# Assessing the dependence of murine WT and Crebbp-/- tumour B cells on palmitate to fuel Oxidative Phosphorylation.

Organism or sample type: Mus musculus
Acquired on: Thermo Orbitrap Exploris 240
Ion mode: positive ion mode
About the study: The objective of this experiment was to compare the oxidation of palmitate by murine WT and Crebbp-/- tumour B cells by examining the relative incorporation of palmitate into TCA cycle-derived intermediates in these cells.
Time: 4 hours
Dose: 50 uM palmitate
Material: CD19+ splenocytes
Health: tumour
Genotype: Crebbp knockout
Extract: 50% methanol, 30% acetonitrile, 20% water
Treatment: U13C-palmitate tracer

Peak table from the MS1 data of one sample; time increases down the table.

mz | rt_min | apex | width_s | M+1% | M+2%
194.085 | 0.13 | 8.8e5 | 7 | - | -
147.092 | 0.19 | 8.4e5 | 17 | - | -
85.076 | 0.32 | 1.0e6 | 5 | - | -
103.087 | 0.32 | 6.2e5 | 4 | - | -
98.071 | 0.32 | 3.1e5 | 4 | - | -
124.087 | 0.32 | 1.0e5 | 5 | - | -
194.085 | 0.35 | 9.7e5 | 6 | - | -
212.099 | 0.38 | 6.7e5 | 6 | - | -
212.103 | 0.38 | 2.6e5 | 4 | - | -
91.095 | 0.44 | 6.3e4 | 6 | - | -
115.123 | 0.47 | 1.1e5 | 8 | - | -
85.076 | 0.49 | 8.6e5 | 7 | - | -
103.087 | 0.49 | 6.5e5 | 5 | - | -
98.071 | 0.49 | 4.6e5 | 4 | - | -
124.087 | 0.49 | 1.5e5 | 6 | - | -
101.071 | 0.49 | 1.5e5 | 5 | - | -
215.094 | 0.52 | 1.5e5 | 36 | - | -
186.124 | 0.54 | 5.8e5 | 8 | - | -
212.089 | 0.60 | 3.2e5 | 23 | - | -
194.085 | 0.68 | 9.6e5 | 8 | - | -
147.092 | 0.69 | 9.0e5 | 36 | - | -
182.190 | 0.72 | 5.9e5 | 13 | - | -
202.078 | 0.77 | 1.3e6 | 47 | - | -
186.124 | 0.79 | 6.3e5 | 18 | - | -
182.190 | 0.79 | 6.3e5 | 6 | - | -
182.085 | 0.85 | 1.5e5 | 6 | - | -
103.087 | 0.86 | 1.1e6 | 4 | - | -
98.071 | 0.86 | 8.5e5 | 4 | - | -
101.071 | 0.86 | 2.3e5 | 4 | - | -
97.076 | 0.86 | 7.4e4 | 8 | - | -
87.055 | 0.86 | 6.8e4 | 10 | - | -
140.082 | 0.86 | 6.8e4 | 15 | - | -
182.190 | 0.91 | 7.8e5 | 15 | - | -
547.132 | 0.93 | 5.6e4 | 35 | - | -
867.341 | 1.00 | 7.4e4 | 34 | - | -
426.182 | 1.00 | 5.6e4 | 33 | - | -
147.092 | 1.04 | 8.9e5 | 8 | - | -
183.194 | 1.05 | 1.0e5 | 39 | - | -
85.076 | 1.11 | 1.1e6 | 5 | - | -
103.087 | 1.11 | 8.5e5 | 6 | - | -
98.071 | 1.11 | 3.4e5 | 4 | - | -
101.071 | 1.11 | 2.3e5 | 5 | - | -
124.087 | 1.11 | 1.5e5 | 3 | - | -
182.190 | 1.13 | 6.6e5 | 10 | - | -
439.211 | 1.13 | 7.3e4 | 4 | - | -
173.117 | 1.13 | 5.5e4 | 22 | - | -
212.102 | 1.15 | 4.5e5 | 7 | - | -
212.101 | 1.15 | 4.3e5 | 12 | - | -
385.197 | 1.15 | 1.1e5 | 16 | - | -
212.106 | 1.15 | 9.9e4 | 5 | - | -
212.137 | 1.15 | 9.3e4 | 6 | - | -
858.526 | 1.15 | 6.7e4 | 4 | - | -
212.108 | 1.15 | 6.7e4 | 5 | - | -
280.121 | 1.16 | 4.9e5 | 6 | - | -
212.088 | 1.16 | 4.7e5 | 7 | - | -
214.099 | 1.16 | 4.7e5 | 42 | - | -
505.222 | 1.16 | 2.1e5 | 5 | - | -
380.174 | 1.16 | 1.8e5 | 7 | - | -
506.206 | 1.16 | 1.5e5 | 5 | - | -
336.148 | 1.16 | 1.2e5 | 7 | - | -
421.200 | 1.16 | 1.2e5 | 5 | - | -
410.184 | 1.16 | 1.2e5 | 5 | - | -
196.080 | 1.16 | 1.1e5 | 6 | - | -
792.575 | 1.18 | 1.1e6 | 4 | 45 | -
782.613 | 1.18 | 1.0e6 | 5 | 30 | -
577.519 | 1.18 | 6.0e5 | 5 | 42 | -
816.575 | 1.18 | 4.2e5 | 4 | 39 | -
212.090 | 1.18 | 4.2e5 | 25 | - | -
800.674 | 1.18 | 4.1e5 | 5 | - | -
798.667 | 1.18 | 3.3e5 | 5 | - | -
852.597 | 1.18 | 2.9e5 | 5 | - | -
422.184 | 1.18 | 2.6e5 | 5 | - | -
212.104 | 1.18 | 1.8e5 | 6 | - | -
339.290 | 1.18 | 1.8e5 | 4 | - | -
603.535 | 1.18 | 1.7e5 | 5 | - | -
765.586 | 1.18 | 1.5e5 | 5 | - | -
438.180 | 1.18 | 1.3e5 | 4 | - | -
762.528 | 1.19 | 1.3e6 | 6 | 42 | -
627.535 | 1.19 | 9.9e5 | 6 | 29 | -
834.529 | 1.19 | 6.9e5 | 6 | 57 | -
892.614 | 1.19 | 5.8e5 | 6 | - | -
887.565 | 1.19 | 5.7e5 | 5 | - | -
760.514 | 1.19 | 5.4e5 | 11 | 64 | -
880.590 | 1.19 | 5.3e5 | 9 | 47 | -
824.566 | 1.19 | 4.6e5 | 7 | 33 | -
92.950 | 1.19 | 4.0e5 | 6 | - | -
84.285 | 1.19 | 3.4e5 | 25 | - | -
854.605 | 1.19 | 2.4e5 | 5 | - | -
860.543 | 1.19 | 2.1e5 | 5 | 70 | -
885.549 | 1.19 | 2.0e5 | 7 | 82 | -
93.061 | 1.19 | 2.0e5 | 5 | - | -
625.520 | 1.19 | 2.0e5 | 5 | - | -
828.598 | 1.19 | 1.9e5 | 5 | - | -
862.559 | 1.19 | 1.8e5 | 5 | - | -
87.616 | 1.19 | 1.7e5 | 5 | - | -
100.510 | 1.19 | 1.1e5 | 4 | - | -
808.514 | 1.21 | 1.5e6 | 7 | 48 | -
786.529 | 1.21 | 7.4e5 | 5 | 39 | 73
84.621 | 1.21 | 4.7e5 | 3 | - | -
784.513 | 1.21 | 4.6e5 | 10 | 48 | -
670.468 | 1.22 | 6.7e5 | 12 | 48 | -
81.395 | 1.22 | 6.4e5 | 6 | - | -
662.573 | 1.22 | 4.3e5 | 16 | - | -
554.176 | 1.22 | 4.0e5 | 8 | - | -
698.499 | 1.22 | 3.9e5 | 9 | 54 | -
772.528 | 1.22 | 3.5e5 | 14 | - | -
84.947 | 1.22 | 3.0e5 | 13 | - | -
646.614 | 1.22 | 2.2e5 | 9 | - | -
72.704 | 1.24 | 1.2e6 | 9 | - | -
89.955 | 1.24 | 7.3e5 | 4 | - | -
82.956 | 1.24 | 7.1e5 | 4 | - | -
87.288 | 1.24 | 6.6e5 | 4 | - | -
70.927 | 1.24 | 6.4e5 | 10 | - | -
83.170 | 1.24 | 4.2e5 | 13 | - | -
90.178 | 1.24 | 4.0e5 | 5 | - | -
81.618 | 1.24 | 3.0e5 | 18 | - | -
628.196 | 1.24 | 3.0e5 | 6 | - | -
702.215 | 1.24 | 3.0e5 | 5 | 167 | -
714.508 | 1.24 | 2.7e5 | 11 | - | -
738.508 | 1.24 | 2.7e5 | 21 | - | -
71.038 | 1.24 | 2.3e5 | 9 | - | -
83.281 | 1.24 | 2.0e5 | 5 | - | -
536.166 | 1.25 | 1.5e6 | 10 | 32 | 23
860.617 | 1.25 | 8.7e5 | 17 | - | -
858.601 | 1.25 | 8.5e5 | 12 | 50 | -
784.606 | 1.25 | 6.7e5 | 19 | - | -
728.560 | 1.25 | 6.3e5 | 18 | 51 | -
855.574 | 1.25 | 5.4e5 | 9 | - | -
72.815 | 1.25 | 4.4e5 | 8 | - | -
816.554 | 1.25 | 4.3e5 | 9 | - | -
684.203 | 1.25 | 4.1e5 | 11 | - | -
92.734 | 1.25 | 3.4e5 | 5 | - | -
863.636 | 1.25 | 3.4e5 | 19 | - | -
818.569 | 1.25 | 2.9e5 | 11 | - | -
757.580 | 1.25 | 2.8e5 | 10 | - | -
88.062 | 1.25 | 2.7e5 | 9 | - | -
674.463 | 1.25 | 2.7e5 | 6 | - | -
463.131 | 1.25 | 2.4e5 | 9 | - | -
83.618 | 1.25 | 1.9e5 | 6 | - | -
85.172 | 1.25 | 1.9e5 | 8 | - | -
91.851 | 1.25 | 1.9e5 | 6 | - | -
804.554 | 1.27 | 1.4e6 | 17 | 50 | -
531.274 | 1.27 | 1.2e6 | 11 | 42 | -
754.540 | 1.27 | 9.8e5 | 17 | 50 | -
856.586 | 1.27 | 6.2e5 | 13 | 46 | -
690.507 | 1.27 | 4.9e5 | 21 | - | -
767.579 | 1.27 | 4.7e5 | 19 | - | -
425.775 | 1.27 | 4.6e5 | 7 | 69 | -
782.523 | 1.27 | 4.2e5 | 16 | - | -
572.437 | 1.27 | 3.7e5 | 12 | - | -
685.204 | 1.27 | 3.4e5 | 8 | - | -
85.395 | 1.27 | 3.3e5 | 19 | - | -
195.643 | 1.27 | 2.2e5 | 5 | - | -
781.596 | 1.28 | 1.1e6 | 9 | - | -
790.576 | 1.28 | 7.5e5 | 9 | 39 | -
88.736 | 1.28 | 6.8e5 | 16 | - | -
816.592 | 1.28 | 6.7e5 | 10 | 54 | -
766.598 | 1.28 | 6.4e5 | 15 | - | -
768.612 | 1.28 | 5.5e5 | 17 | 47 | -
628.183 | 1.28 | 5.0e5 | 7 | - | -
864.648 | 1.28 | 4.9e5 | 6 | 69 | -
778.539 | 1.28 | 4.9e5 | 17 | 79 | -
734.628 | 1.28 | 4.6e5 | 17 | - | -
760.644 | 1.28 | 4.4e5 | 18 | - | -
716.559 | 1.28 | 4.2e5 | 17 | - | -
90.956 | 1.28 | 3.7e5 | 15 | - | -
770.629 | 1.28 | 3.6e5 | 18 | - | -
742.597 | 1.28 | 3.3e5 | 9 | - | -
88.401 | 1.28 | 3.2e5 | 17 | - | -
88.066 | 1.28 | 3.1e5 | 16 | - | -
602.448 | 1.28 | 2.9e5 | 7 | - | -
703.546 | 1.28 | 2.8e5 | 20 | - | -
90.291 | 1.28 | 2.7e5 | 11 | - | -
663.576 | 1.28 | 2.4e5 | 6 | - | -
91.627 | 1.28 | 2.2e5 | 8 | - | -
90.290 | 1.28 | 1.9e5 | 7 | - | -
796.585 | 1.30 | 1.4e6 | 19 | 48 | -
90.067 | 1.30 | 1.2e6 | 17 | - | -
823.641 | 1.30 | 1.2e6 | 16 | - | -
87.288 | 1.30 | 1.1e6 | 14 | - | -
802.655 | 1.30 | 1.0e6 | 20 | - | -
89.619 | 1.30 | 9.9e5 | 14 | - | -
770.565 | 1.30 | 9.6e5 | 17 | 51 | -
804.661 | 1.30 | 9.4e5 | 17 | 33 | -
81.507 | 1.30 | 9.3e5 | 15 | - | -
780.575 | 1.30 | 9.3e5 | 12 | - | -
89.955 | 1.30 | 8.5e5 | 10 | - | -
854.570 | 1.30 | 7.7e5 | 11 | - | -
704.559 | 1.30 | 7.0e5 | 17 | 45 | -
376.342 | 1.30 | 6.7e5 | 24 | - | -
862.632 | 1.30 | 6.7e5 | 17 | - | -
90.179 | 1.30 | 6.4e5 | 14 | - | -
742.575 | 1.30 | 6.4e5 | 15 | - | -
88.290 | 1.30 | 6.1e5 | 10 | - | -
86.293 | 1.30 | 6.0e5 | 6 | - | -
861.620 | 1.30 | 4.9e5 | 11 | - | -
89.731 | 1.30 | 4.8e5 | 12 | - | -
87.399 | 1.30 | 4.5e5 | 16 | - | -
809.652 | 1.30 | 4.2e5 | 18 | - | -
731.578 | 1.30 | 4.0e5 | 17 | - | -
389.112 | 1.30 | 3.9e5 | 8 | - | -
700.573 | 1.30 | 3.8e5 | 17 | - | -
92.734 | 1.30 | 3.6e5 | 10 | - | -
90.066 | 1.30 | 3.6e5 | 12 | - | -
92.510 | 1.30 | 3.1e5 | 13 | - | -
773.532 | 1.30 | 2.7e5 | 10 | - | -
538.520 | 1.30 | 2.4e5 | 12 | - | -
821.589 | 1.30 | 2.3e5 | 8 | - | -
92.845 | 1.30 | 2.1e5 | 5 | - | -
92.958 | 1.30 | 2.0e5 | 7 | - | -
84.173 | 1.30 | 2.0e5 | 6 | - | -
91.403 | 1.30 | 2.0e5 | 9 | - | -
88.848 | 1.30 | 2.0e5 | 6 | - | -
92.621 | 1.30 | 1.8e5 | 8 | - | -
762.660 | 1.31 | 1.5e6 | 18 | - | -
355.284 | 1.31 | 1.4e6 | 13 | - | -
82.956 | 1.31 | 1.3e6 | 5 | - | -
720.555 | 1.31 | 1.3e6 | 16 | 50 | -
774.601 | 1.31 | 1.1e6 | 14 | - | -
87.512 | 1.31 | 9.2e5 | 6 | - | -
392.288 | 1.31 | 7.9e5 | 18 | - | -
81.619 | 1.31 | 7.3e5 | 18 | - | -
692.559 | 1.31 | 5.9e5 | 13 | - | -
783.636 | 1.31 | 5.7e5 | 17 | - | -
87.175 | 1.31 | 5.0e5 | 16 | - | -
616.464 | 1.31 | 4.4e5 | 10 | - | -
719.561 | 1.31 | 4.1e5 | 21 | - | -
85.399 | 1.31 | 4.0e5 | 16 | - | -
558.422 | 1.31 | 4.0e5 | 12 | - | -
84.062 | 1.31 | 3.7e5 | 14 | - | -
78.504 | 1.31 | 3.6e5 | 14 | - | -
514.395 | 1.31 | 3.4e5 | 8 | - | -
85.187 | 1.31 | 3.3e5 | 19 | - | -
83.403 | 1.31 | 3.3e5 | 18 | - | -
86.069 | 1.31 | 3.2e5 | 17 | - | -
189.643 | 1.31 | 3.0e5 | 13 | - | -
852.663 | 1.31 | 2.9e5 | 14 | - | -
700.528 | 1.31 | 2.9e5 | 17 | - | -
427.303 | 1.31 | 2.8e5 | 12 | - | -
89.842 | 1.31 | 2.8e5 | 13 | - | -
83.179 | 1.31 | 2.5e5 | 12 | - | -
196.147 | 1.31 | 2.2e5 | 12 | - | -
86.728 | 1.31 | 2.0e5 | 9 | - | -
84.963 | 1.31 | 2.0e5 | 4 | - | -
85.847 | 1.31 | 1.9e5 | 5 | - | -
88.514 | 1.31 | 1.7e5 | 9 | - | -
763.659 | 1.33 | 1.4e6 | 16 | - | -
385.274 | 1.33 | 1.3e6 | 12 | 38 | -
722.593 | 1.33 | 1.1e6 | 16 | 28 | -
373.295 | 1.33 | 1.1e6 | 15 | 25 | -
839.636 | 1.33 | 1.1e6 | 18 | 49 | -
823.628 | 1.33 | 1.0e6 | 17 | - | -
470.369 | 1.33 | 4.3e5 | 6 | - | -
190.148 | 1.33 | 4.0e5 | 11 | - | -
82.732 | 1.33 | 3.5e5 | 16 | - | -
806.677 | 1.33 | 3.3e5 | 18 | - | -
458.235 | 1.33 | 3.2e5 | 17 | - | -
440.358 | 1.33 | 3.2e5 | 11 | - | -
149.023 | 1.33 | 3.2e5 | 13 | - | -
816.641 | 1.33 | 3.1e5 | 15 | - | -
740.558 | 1.33 | 3.1e5 | 10 | - | -
528.411 | 1.33 | 2.9e5 | 10 | - | -
81.731 | 1.33 | 2.9e5 | 16 | - | -
795.703 | 1.33 | 2.8e5 | 8 | - | -
86.952 | 1.33 | 2.6e5 | 18 | - | -
433.352 | 1.33 | 2.2e5 | 13 | - | -
86.405 | 1.33 | 2.0e5 | 8 | - | -
81.171 | 1.33 | 1.7e5 | 7 | - | -
719.629 | 1.34 | 1.3e6 | 17 | 28 | -
801.642 | 1.34 | 1.1e6 | 17 | - | -
730.574 | 1.34 | 7.7e5 | 20 | - | -
86.293 | 1.34 | 5.8e5 | 11 | - | -
84.733 | 1.34 | 5.5e5 | 18 | - | -
83.068 | 1.34 | 5.4e5 | 18 | - | -
808.644 | 1.34 | 5.2e5 | 12 | - | -
357.300 | 1.34 | 5.0e5 | 12 | - | -
735.636 | 1.34 | 4.4e5 | 18 | - | -
243.685 | 1.34 | 4.1e5 | 17 | - | -
426.343 | 1.34 | 4.0e5 | 6 | - | -
733.618 | 1.34 | 3.9e5 | 16 | - | -
679.571 | 1.34 | 3.8e5 | 12 | - | -
415.342 | 1.34 | 3.5e5 | 11 | - | -
432.256 | 1.34 | 3.4e5 | 6 | - | -
660.490 | 1.34 | 3.4e5 | 7 | - | -
678.507 | 1.34 | 3.3e5 | 10 | - | -
628.552 | 1.34 | 2.7e5 | 6 | - | -
87.623 | 1.34 | 2.2e5 | 16 | - | -
79.842 | 1.34 | 2.0e5 | 13 | - | -
704.524 | 1.36 | 1.5e6 | 16 | 46 | -
450.379 | 1.36 | 1.1e6 | 16 | 33 | -
701.560 | 1.36 | 7.9e5 | 13 | 39 | -
279.159 | 1.36 | 6.5e5 | 16 | - | -
760.540 | 1.36 | 6.1e5 | 17 | 47 | -
405.321 | 1.36 | 5.5e5 | 12 | - | -
744.643 | 1.36 | 5.3e5 | 18 | - | -
803.658 | 1.36 | 5.0e5 | 15 | - | -
854.685 | 1.36 | 3.8e5 | 12 | - | -
856.693 | 1.36 | 3.6e5 | 12 | - | -
729.590 | 1.36 | 3.3e5 | 16 | - | -
484.385 | 1.36 | 3.3e5 | 11 | - | -
743.579 | 1.36 | 3.1e5 | 17 | - | -
850.669 | 1.36 | 2.4e5 | 6 | - | -
190.398 | 1.36 | 2.2e5 | 18 | - | -
119.087 | 1.36 | 2.2e5 | 10 | - | -
331.284 | 1.38 | 9.2e5 | 21 | - | -
387.311 | 1.38 | 7.6e5 | 12 | 24 | -
184.073 | 1.38 | 6.7e5 | 9 | - | -
791.690 | 1.38 | 4.4e5 | 20 | - | -
354.337 | 1.38 | 3.0e5 | 14 | - | -
329.005 | 1.38 | 3.0e5 | 10 | - | -
79.512 | 1.38 | 3.0e5 | 17 | - | -
700.590 | 1.38 | 2.7e5 | 12 | - | -
341.305 | 1.38 | 2.5e5 | 8 | - | -
820.585 | 1.38 | 2.2e5 | 9 | - | -
196.651 | 1.38 | 1.7e5 | 11 | - | -
243.183 | 1.39 | 1.1e6 | 12 | - | -
404.220 | 1.39 | 6.2e5 | 9 | - | -
352.321 | 1.39 | 5.7e5 | 9 | - | -
734.679 | 1.39 | 5.2e5 | 12 | - | -
397.201 | 1.39 | 4.5e5 | 15 | - | -
226.994 | 1.39 | 3.4e5 | 21 | - | -
76.398 | 1.39 | 3.2e5 | 16 | - | -
798.533 | 1.39 | 3.2e5 | 10 | - | -
473.265 | 1.39 | 2.8e5 | 15 | - | -
396.332 | 1.39 | 2.7e5 | 6 | - | -
758.513 | 1.39 | 2.5e5 | 6 | - | -
736.608 | 1.39 | 2.3e5 | 17 | - | -
103.803 | 1.39 | 2.1e5 | 8 | - | -
135.080 | 1.39 | 1.9e5 | 6 | - | -
387.193 | 1.41 | 9.6e5 | 11 | 25 | -
119.085 | 1.41 | 7.6e5 | 16 | - | -
815.637 | 1.41 | 7.4e5 | 19 | - | -
295.118 | 1.41 | 4.3e5 | 13 | - | -
327.008 | 1.41 | 3.0e5 | 8 | - | -
87.624 | 1.41 | 2.6e5 | 17 | - | -
740.464 | 1.41 | 2.4e5 | 7 | - | -
705.584 | 1.42 | 9.0e5 | 16 | 29 | -
822.641 | 1.42 | 8.9e5 | 17 | - | -
348.311 | 1.42 | 7.9e5 | 23 | - | -
770.502 | 1.42 | 7.9e5 | 16 | 42 | -
336.326 | 1.42 | 4.1e5 | 18 | - | -
209.154 | 1.42 | 3.8e5 | 19 | - | -
108.060 | 1.42 | 2.0e5 | 8 | - | -
76.286 | 1.44 | 9.0e5 | 17 | - | -
79.401 | 1.44 | 7.5e5 | 17 | - | -
658.543 | 1.44 | 7.1e5 | 16 | 42 | -
207.159 | 1.44 | 7.1e5 | 7 | - | -
313.274 | 1.44 | 5.7e5 | 23 | - | -
691.529 | 1.44 | 5.3e5 | 19 | - | -
732.615 | 1.44 | 5.1e5 | 18 | - | -
78.175 | 1.44 | 4.7e5 | 16 | - | -
815.691 | 1.44 | 4.6e5 | 18 | - | -
158.154 | 1.44 | 4.4e5 | 10 | - | -
183.078 | 1.44 | 3.9e5 | 9 | - | -
538.387 | 1.44 | 3.4e5 | 9 | - | -
760.515 | 1.44 | 2.5e5 | 4 | - | -
76.175 | 1.44 | 1.9e5 | 13 | - | -
608.386 | 1.45 | 8.4e5 | 8 | 28 | -
428.374 | 1.45 | 6.3e5 | 13 | - | -
460.270 | 1.45 | 5.9e5 | 14 | - | -
775.604 | 1.45 | 3.7e5 | 18 | - | -
379.249 | 1.45 | 3.1e5 | 6 | - | -
437.194 | 1.45 | 2.9e5 | 13 | - | -
675.544 | 1.45 | 2.7e5 | 15 | - | -
426.358 | 1.47 | 1.4e6 | 9 | 21 | -
564.359 | 1.47 | 1.1e6 | 7 | - | -
508.376 | 1.47 | 5.5e5 | 11 | - | -
375.311 | 1.47 | 3.8e5 | 18 | - | -
438.298 | 1.47 | 2.5e5 | 7 | - | -
483.328 | 1.47 | 2.5e5 | 8 | - | -
163.133 | 1.48 | 1.4e6 | 7 | - | -
520.332 | 1.48 | 1.0e6 | 7 | - | -
652.412 | 1.48 | 4.9e5 | 10 | 34 | -
415.393 | 1.48 | 4.2e5 | 8 | - | -
696.438 | 1.48 | 3.7e5 | 7 | - | -
510.392 | 1.48 | 3.3e5 | 9 | - | -
544.340 | 1.48 | 2.6e5 | 9 | - | -
399.358 | 1.48 | 2.2e5 | 9 | - | -
242.175 | 1.48 | 2.0e5 | 10 | - | -
82.515 | 1.48 | 1.5e5 | 7 | - | -
244.191 | 1.50 | 1.0e6 | 5 | - | -
476.307 | 1.50 | 9.9e5 | 7 | - | -
512.394 | 1.50 | 9.3e5 | 9 | - | -
432.280 | 1.50 | 8.4e5 | 6 | - | -
398.327 | 1.50 | 6.4e5 | 8 | 26 | -
480.345 | 1.50 | 5.6e5 | 10 | - | -
454.293 | 1.50 | 4.0e5 | 6 | - | -
414.380 | 1.50 | 3.1e5 | 6 | - | -
440.314 | 1.50 | 2.1e5 | 5 | - | -
200.164 | 1.50 | 1.8e5 | 5 | - | -
532.278 | 1.50 | 1.7e5 | 5 | - | -
226.180 | 1.51 | 8.4e5 | 15 | - | -
386.358 | 1.51 | 6.8e5 | 7 | - | -
217.107 | 1.51 | 1.8e5 | 12 | - | -
482.361 | 1.53 | 1.4e6 | 8 | 30 | -
482.324 | 1.53 | 1.0e6 | 10 | - | -
371.327 | 1.53 | 9.6e5 | 7 | 32 | -
741.640 | 1.53 | 9.0e5 | 19 | - | -
179.128 | 1.53 | 8.9e5 | 5 | - | -
388.254 | 1.53 | 7.9e5 | 6 | - | -
